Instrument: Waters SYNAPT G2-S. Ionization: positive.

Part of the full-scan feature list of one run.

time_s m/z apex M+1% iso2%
312 157.043 1.9e2 - -
312 104.995 1.1e2 - -
312 184.145 5.8e1 - -
312 802.635 1.7e2 - -
313 197.128 2.5e2 - -
313 225.159 2.1e2 - -
313 767.614 1.3e2 - -
313 130.933 1.0e2 - -
313 281.098 1.5e2 - -
316 418.576 3.3e2 - -
316 157.974 1.5e2 - -
316 126.078 1.5e2 - -
316 150.113 3.5e2 - -
317 240.991 1.5e2 - -
318 836.137 1.4e2 - -
318 195.122 1.0e2 - -
318 99.979 1.7e2 - -
318 104.992 1.2e2 - -
319 261.128 3.5e2 - -
319 154.978 1.1e2 - -
319 199.182 1.0e2 - -
319 84.996 2.3e2 - -
319 384.564 2.0e2 - -
319 142.034 1.4e2 - -
320 341.093 1.4e2 - -
320 125.027 1.4e2 - -
320 187.125 1.0e2 - -
320 129.102 9.7e1 - -
321 214.953 3.4e2 - -
321 101.009 1.5e2 - -
321 158.013 2.5e2 - -
321 151.117 6.3e1 - -
322 508.004 1.3e2 - -
322 210.114 1.2e2 - -
322 239.146 1.7e2 - -
322 227.085 8.6e1 - -
323 219.056 1.2e2 - -
323 99.979 2.4e2 - -
323 170.128 2.0e2 - -
323 105.034 8.8e1 - -
325 177.128 1.7e2 - -
325 338.968 1.3e2 - -
325 858.125 1.1e2 - -
326 508.011 1.6e2 - -
326 507.997 2.7e2 - -
326 183.115 2.5e2 - -
326 768.129 2.5e2 - -
326 195.118 1.9e2 - -
326 252.167 1.3e2 - -
326 141.007 8.6e1 - -
328 239.151 2.5e2 - -
328 187.126 1.9e2 - -
328 139.123 1.7e2 - -
328 198.160 1.7e2 - -
328 69.034 1.4e2 - -
329 334.221 2.1e2 - -
329 214.956 2.0e2 - -
329 429.561 1.8e2 - -
329 192.160 1.8e2 - -
329 766.097 1.5e2 - -
329 225.161 1.7e2 - -
329 721.128 1.6e2 - -
329 158.997 6.9e1 - -
330 116.987 1.3e2 - -
330 413.267 1.6e2 - -
330 837.136 1.3e2 - -
331 767.106 3.5e2 - -
331 102.969 1.8e2 - -
331 769.128 1.8e2 - -
331 721.111 2.2e2 - -
331 321.154 1.3e2 - -
333 111.092 3.1e2 - -
333 154.122 2.0e2 - -
333 125.027 1.4e2 - -
333 240.986 3.2e2 - -
335 157.043 1.1e2 - -
337 836.154 2.4e2 70 -
337 767.609 1.8e2 - -
341 395.551 3.4e2 - -
341 633.065 3.1e2 - -
341 854.156 2.7e2 - -
341 357.147 2.6e2 - -
341 838.620 2.1e2 - -
341 432.011 1.9e2 - -
341 839.466 1.7e2 - -
343 593.058 3.3e2 - -
343 790.093 2.8e2 - -
343 346.050 2.7e2 - -
343 131.054 2.3e2 - -
345 871.137 3.5e2 - -
345 363.072 2.3e2 - -
345 763.038 1.9e2 - -
345 449.091 1.6e2 - -
347 467.099 3.2e2 - -
347 887.602 2.7e2 - -
347 883.111 2.4e2 - -
349 901.097 2.5e2 - -
349 154.123 2.1e2 - -
349 920.071 2.0e2 - -
350 450.053 3.2e2 - -
